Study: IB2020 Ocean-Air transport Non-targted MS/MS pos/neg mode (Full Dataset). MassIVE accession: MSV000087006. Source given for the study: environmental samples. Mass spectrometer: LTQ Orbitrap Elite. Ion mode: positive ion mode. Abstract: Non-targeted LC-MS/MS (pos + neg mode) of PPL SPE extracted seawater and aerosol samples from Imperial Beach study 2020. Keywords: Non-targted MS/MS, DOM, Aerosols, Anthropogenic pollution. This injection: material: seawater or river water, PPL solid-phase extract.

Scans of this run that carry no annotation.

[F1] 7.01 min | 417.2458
mz = np.array([417.207, 417.247])
intensity = np.array([19, 100])

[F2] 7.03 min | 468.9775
mz = np.array([169.013, 174.067, 175.075, 176.079, 186.015, 300.971, 324.061, 326.950, 342.072, 468.977])
intensity = np.array([6, 13, 5, 1, 2, 1, 1, 1, 1, 100])

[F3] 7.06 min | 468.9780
mz = np.array([169.013, 174.067, 175.075, 176.078, 186.015, 300.971, 324.062, 326.951, 342.073, 438.263, 468.977])
intensity = np.array([5, 12, 5, 1, 2, 1, 1, 1, 1, 1, 100])

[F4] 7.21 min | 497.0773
mz = np.array([89.041, 93.069, 105.068, 119.085, 133.101, 136.042, 171.116, 182.152, 211.148, 237.074, 251.144, 349.090, 354.206, 479.196, 479.993])
intensity = np.array([38, 42, 36, 47, 34, 80, 29, 61, 42, 53, 80, 100, 44, 47, 60])

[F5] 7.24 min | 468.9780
mz = np.array([169.013, 174.067, 175.075, 186.015, 300.972, 324.063, 326.951, 342.072, 468.976])
intensity = np.array([5, 11, 5, 2, 1, 1, 1, 1, 100])

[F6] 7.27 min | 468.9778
mz = np.array([169.013, 174.067, 175.075, 186.016, 300.971, 324.062, 326.951, 327.048, 342.073, 468.977])
intensity = np.array([5, 12, 5, 2, 1, 1, 1, 1, 1, 100])

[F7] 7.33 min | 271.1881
mz = np.array([161.095, 183.116, 189.091, 197.095, 197.131, 211.075, 211.111, 211.147, 215.107, 225.127, 225.164, 229.122, 243.098, 243.135, 243.173, 253.121, 253.158, 271.189])
intensity = np.array([1, 1, 1, 1, 1, 1, 2, 2, 1, 2, 1, 1, 1, 1, 1, 2, 1, 100])

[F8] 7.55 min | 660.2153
mz = np.array([86.096, 104.106, 125.000, 184.073, 258.108, 420.705, 427.296, 480.236, 514.289, 642.416])
intensity = np.array([5, 40, 3, 100, 3, 3, 7, 3, 4, 5])

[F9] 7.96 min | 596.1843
mz = np.array([65.093, 76.919, 87.076, 87.093, 104.106, 132.100, 163.092, 166.085, 200.118, 214.246, 355.836, 433.104, 455.139, 461.162, 468.565, 490.121])
intensity = np.array([40, 38, 58, 38, 100, 45, 38, 41, 37, 41, 43, 45, 43, 42, 41, 43])

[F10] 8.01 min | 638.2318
mz = np.array([86.096, 104.106, 184.072, 236.148, 492.330, 510.340])
intensity = np.array([3, 7, 100, 3, 4, 14])

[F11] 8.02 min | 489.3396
mz = np.array([121.100, 149.095, 417.242, 489.338])
intensity = np.array([2, 2, 1, 100])

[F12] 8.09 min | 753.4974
mz = np.array([184.072, 508.322, 753.495])
intensity = np.array([1, 1, 100])

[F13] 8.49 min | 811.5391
mz = np.array([184.072, 242.220, 416.914, 617.950, 781.709, 811.535])
intensity = np.array([2, 1, 1, 1, 1, 100])

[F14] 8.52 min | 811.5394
mz = np.array([77.034, 84.003, 104.106, 150.055, 170.792, 184.073, 231.210, 263.310, 268.271, 304.312, 418.206, 538.540, 630.638, 708.901, 760.401, 811.536])
intensity = np.array([1, 1, 2, 1, 1, 8, 1, 1, 1, 1, 1, 1, 1, 1, 1, 100])

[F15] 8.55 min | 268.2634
mz = np.array([253.100, 268.263])
intensity = np.array([1, 100])

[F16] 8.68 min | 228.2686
mz = np.array([227.085, 227.999, 228.094, 228.240, 228.268])
intensity = np.array([4, 11, 22, 3, 100])

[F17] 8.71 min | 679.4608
mz = np.array([679.459, 679.603])
intensity = np.array([100, 3])

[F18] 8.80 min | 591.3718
mz = np.array([591.371])
intensity = np.array([100])

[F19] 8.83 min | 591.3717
mz = np.array([104.107, 117.054, 132.102, 184.073, 308.222, 334.241, 591.371])
intensity = np.array([1, 1, 1, 1, 1, 1, 100])

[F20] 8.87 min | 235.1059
mz = np.array([111.053, 151.039, 152.042, 235.106])
intensity = np.array([22, 55, 3, 100])

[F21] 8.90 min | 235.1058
mz = np.array([111.053, 151.038, 152.042, 235.105])
intensity = np.array([18, 46, 1, 100])

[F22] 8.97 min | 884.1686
mz = np.array([104.107, 132.101, 184.073, 190.106, 320.170, 360.202, 400.232, 440.262, 444.257, 480.293, 496.289, 520.324, 590.366, 592.379, 594.389, 628.343, 718.279, 756.251])
intensity = np.array([3, 5, 15, 5, 4, 3, 6, 4, 3, 2, 3, 2, 100, 75, 12, 8, 4, 6])

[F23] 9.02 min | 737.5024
mz = np.array([737.500])
intensity = np.array([100])

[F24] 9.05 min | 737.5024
mz = np.array([737.500, 737.662])
intensity = np.array([100, 3])

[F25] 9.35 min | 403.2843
mz = np.array([97.063, 109.064, 123.080, 159.117, 177.127, 211.148, 229.158, 243.174, 257.190, 289.216, 307.241, 317.226, 325.252, 335.236, 353.247, 367.263, 385.273, 403.286])
intensity = np.array([29, 30, 9, 7, 14, 8, 12, 7, 8, 7, 7, 10, 13, 61, 66, 22, 100, 57])

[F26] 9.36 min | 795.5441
mz = np.array([104.107, 184.072, 795.541])
intensity = np.array([1, 1, 100])

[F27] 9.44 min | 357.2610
mz = np.array([325.216, 357.260])
intensity = np.array([1, 100])

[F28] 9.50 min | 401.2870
mz = np.array([95.085, 107.085, 109.100, 121.101, 133.100, 145.100, 159.116, 161.132, 171.116, 309.220, 327.193, 341.209, 351.230, 369.198, 369.241, 383.254, 383.293, 401.283])
intensity = np.array([3, 4, 4, 4, 3, 3, 3, 3, 3, 4, 3, 4, 3, 4, 3, 7, 4, 100])

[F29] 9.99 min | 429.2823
mz = np.array([311.293])
intensity = np.array([100])

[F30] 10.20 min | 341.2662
mz = np.array([340.393, 341.266, 341.395])
intensity = np.array([13, 100, 5])

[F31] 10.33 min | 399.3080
mz = np.array([311.294])
intensity = np.array([100])

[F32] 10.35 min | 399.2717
mz = np.array([117.054, 311.293])
intensity = np.array([84, 100])

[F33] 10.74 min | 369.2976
mz = np.array([368.391, 368.424, 369.115, 369.296, 369.426])
intensity = np.array([1, 41, 4, 100, 13])

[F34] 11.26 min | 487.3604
mz = np.array([487.197, 487.243, 487.360])
intensity = np.array([5, 19, 100])

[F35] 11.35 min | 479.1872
mz = np.array([191.036, 246.091, 247.098, 260.106, 261.114, 274.122, 275.130, 288.138, 301.003, 316.169, 327.055, 339.055, 341.070, 395.117, 451.164, 456.169, 474.180, 479.186])
intensity = np.array([17, 23, 11, 52, 25, 50, 19, 14, 10, 24, 10, 11, 9, 14, 48, 24, 100, 23])

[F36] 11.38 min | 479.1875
mz = np.array([191.036, 246.091, 247.098, 260.106, 261.114, 274.122, 275.129, 282.993, 288.138, 301.003, 316.169, 327.055, 339.055, 395.117, 451.164, 456.169, 474.180, 479.182])
intensity = np.array([13, 29, 15, 61, 25, 48, 17, 11, 12, 11, 23, 12, 12, 14, 59, 21, 100, 20])

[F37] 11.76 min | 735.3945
mz = np.array([70.092, 104.107, 164.153, 192.123, 194.103, 244.298, 283.262, 338.835, 375.979, 461.552, 558.487, 559.483, 582.247, 596.469, 615.437, 616.446, 702.881, 735.390])
intensity = np.array([1, 1, 1, 1, 1, 1, 2, 1, 1, 1, 2, 1, 1, 1, 2, 1, 1, 100])

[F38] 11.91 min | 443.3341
mz = np.array([80.947, 385.177, 403.186, 426.204, 443.340])
intensity = np.array([3, 51, 2, 1, 100])

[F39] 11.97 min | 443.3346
mz = np.array([80.947, 385.177, 403.186, 426.202, 443.340])
intensity = np.array([2, 31, 1, 1, 100])

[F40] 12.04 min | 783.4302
mz = np.array([270.985, 273.179, 288.994, 329.026, 555.219, 556.222, 783.426])
intensity = np.array([10, 9, 2, 5, 100, 18, 47])

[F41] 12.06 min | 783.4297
mz = np.array([270.985, 273.179, 329.026, 555.219, 556.222, 783.426])
intensity = np.array([10, 10, 5, 100, 24, 47])

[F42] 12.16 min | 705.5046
mz = np.array([146.981, 235.033, 279.060, 323.085, 327.076, 337.269, 355.281, 399.307, 417.234, 429.321, 435.246, 443.332, 453.216, 457.345, 479.269, 523.299, 579.347, 705.498])
intensity = np.array([5, 7, 21, 14, 4, 3, 39, 36, 4, 10, 16, 16, 6, 8, 6, 26, 6, 100])

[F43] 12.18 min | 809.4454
mz = np.array([149.021, 270.985, 273.179, 288.997, 299.193, 329.027, 330.075, 410.030, 555.219, 556.220, 581.235, 809.439])
intensity = np.array([3, 15, 5, 3, 9, 8, 3, 2, 100, 4, 55, 87])

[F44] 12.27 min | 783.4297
mz = np.array([270.985, 273.179, 288.995, 329.026, 555.219, 556.222, 783.426])
intensity = np.array([11, 8, 2, 5, 100, 22, 43])

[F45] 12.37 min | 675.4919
mz = np.array([417.270, 435.281, 436.284, 449.296, 657.480, 675.483])
intensity = np.array([2, 80, 16, 3, 3, 100])

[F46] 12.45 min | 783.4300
mz = np.array([270.985, 273.179, 329.026, 555.218, 556.222, 783.425])
intensity = np.array([9, 9, 5, 100, 14, 44])

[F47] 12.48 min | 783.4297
mz = np.array([270.984, 273.179, 329.026, 555.219, 556.222, 783.426])
intensity = np.array([10, 8, 5, 100, 9, 49])

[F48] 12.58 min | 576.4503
mz = np.array([51.915, 61.975, 62.966, 76.043, 80.097, 89.033, 89.101, 104.859, 114.913, 123.134, 127.161, 149.928, 240.239, 335.238, 336.242, 423.253, 576.443])
intensity = np.array([3, 4, 3, 4, 4, 4, 4, 4, 3, 4, 4, 4, 4, 14, 10, 6, 100])

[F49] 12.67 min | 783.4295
mz = np.array([270.985, 273.179, 285.242, 288.995, 329.027, 555.218])
intensity = np.array([9, 9, 3, 2, 4, 100])

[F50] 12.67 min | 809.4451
mz = np.array([270.985, 273.179, 288.994, 299.194, 329.027, 555.219, 556.216, 581.234, 809.441])
intensity = np.array([19, 12, 3, 11, 12, 100, 3, 75, 79])

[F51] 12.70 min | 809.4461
mz = np.array([270.985, 273.179, 288.995, 299.194, 329.026, 555.218, 556.217, 581.234, 582.237, 809.440])
intensity = np.array([20, 9, 5, 11, 12, 100, 5, 75, 6, 73])

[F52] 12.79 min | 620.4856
mz = np.array([59.965, 81.960, 133.084, 143.933, 227.201, 231.896, 252.261, 334.232, 348.249, 362.265, 383.048, 393.339, 393.441, 401.456, 468.761, 550.436, 562.447, 570.651])
intensity = np.array([6, 6, 6, 6, 6, 6, 6, 15, 49, 100, 9, 6, 6, 5, 6, 6, 27, 6])

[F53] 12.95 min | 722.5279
mz = np.array([467.232, 537.311, 607.389, 677.457])
intensity = np.array([21, 100, 24, 2])

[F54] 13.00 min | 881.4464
mz = np.array([270.985, 288.996, 321.179, 323.040, 323.087, 323.194, 329.026, 367.112, 501.278, 503.290, 603.219, 604.223, 605.234, 606.239, 881.443])
intensity = np.array([27, 5, 16, 2, 3, 16, 17, 6, 2, 2, 100, 23, 73, 14, 60])

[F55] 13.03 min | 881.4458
mz = np.array([230.993, 270.985, 288.995, 321.179, 322.183, 323.085, 323.194, 329.026, 330.031, 355.223, 367.115, 501.278, 603.218, 604.222, 605.234, 606.237, 881.443])
intensity = np.array([2, 30, 5, 16, 2, 3, 19, 17, 2, 2, 4, 3, 100, 22, 71, 16, 61])

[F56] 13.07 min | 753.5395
mz = np.array([165.170, 211.205, 284.762, 285.242, 339.288, 411.438, 469.278, 470.279, 471.281, 479.253, 495.280, 496.294, 497.295, 524.327, 525.331, 596.621, 655.376, 753.536])
intensity = np.array([3, 6, 4, 6, 6, 4, 18, 47, 45, 4, 5, 6, 4, 16, 18, 3, 4, 100])

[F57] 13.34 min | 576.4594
mz = np.array([54.031, 58.976, 76.943, 109.894, 128.915, 182.844, 195.123, 334.237, 348.250, 352.251, 374.957, 429.003, 510.782, 520.026, 576.463])
intensity = np.array([2, 2, 2, 2, 2, 2, 2, 23, 12, 7, 2, 2, 2, 2, 100])

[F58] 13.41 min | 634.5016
mz = np.array([86.928, 89.896, 90.008, 159.114, 215.113, 283.261, 307.261, 315.287, 336.983, 342.268, 343.876, 348.249, 362.224, 362.265, 425.041, 478.000, 547.429, 634.503])
intensity = np.array([2, 1, 2, 1, 1, 3, 2, 1, 1, 4, 1, 46, 2, 27, 1, 2, 1, 100])

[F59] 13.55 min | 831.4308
mz = np.array([270.985, 273.179, 288.995, 321.179, 329.026, 555.219, 556.215, 603.219, 604.216, 831.426])
intensity = np.array([17, 8, 3, 11, 9, 100, 4, 53, 2, 64])

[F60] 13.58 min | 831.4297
mz = np.array([167.054, 230.991, 239.094, 270.985, 273.179, 288.995, 299.060, 321.178, 322.181, 329.026, 355.069, 359.027, 555.219, 556.222, 603.218, 604.221, 831.425])
intensity = np.array([2, 2, 3, 20, 9, 4, 7, 12, 2, 9, 6, 3, 100, 18, 64, 14, 67])

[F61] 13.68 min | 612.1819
mz = np.array([91.057, 114.073, 167.055, 239.094, 240.095, 241.091, 283.263, 285.009, 299.060, 300.061, 301.058, 303.019, 355.068, 356.070, 357.066, 373.077, 375.077, 420.991])
intensity = np.array([39, 10, 32, 61, 18, 27, 12, 18, 40, 19, 33, 14, 65, 38, 100, 13, 24, 24])

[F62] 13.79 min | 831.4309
mz = np.array([270.985, 273.180, 288.996, 321.179, 329.026, 355.222, 501.280, 555.218, 556.221, 603.218, 604.219, 831.425])
intensity = np.array([19, 8, 4, 12, 11, 2, 2, 100, 6, 64, 5, 80])

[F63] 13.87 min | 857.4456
mz = np.array([270.985, 273.178, 288.995, 329.027, 347.194, 555.219, 565.413, 629.235, 636.417, 857.443])
intensity = np.array([11, 5, 3, 9, 11, 100, 2, 21, 2, 39])

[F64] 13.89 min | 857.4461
mz = np.array([270.985, 273.179, 329.026, 347.195, 555.219, 581.234, 629.233, 857.442])
intensity = np.array([11, 3, 6, 10, 100, 5, 17, 38])

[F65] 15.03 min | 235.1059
mz = np.array([111.053, 147.080, 147.116, 151.038, 151.075, 161.096, 161.131, 175.075, 175.111, 179.106, 189.090, 189.127, 193.085, 193.121, 207.100, 217.085, 217.121, 235.105])
intensity = np.array([18, 3, 2, 49, 2, 4, 2, 6, 5, 4, 3, 3, 2, 3, 3, 3, 5, 100])

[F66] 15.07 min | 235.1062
mz = np.array([111.053, 147.080, 151.038, 151.075, 161.096, 161.132, 175.074, 175.111, 179.106, 189.091, 189.127, 193.086, 203.107, 207.102, 217.085, 217.121, 217.159, 235.106])
intensity = np.array([18, 3, 49, 2, 4, 2, 5, 5, 6, 3, 3, 2, 2, 3, 4, 6, 2, 100])
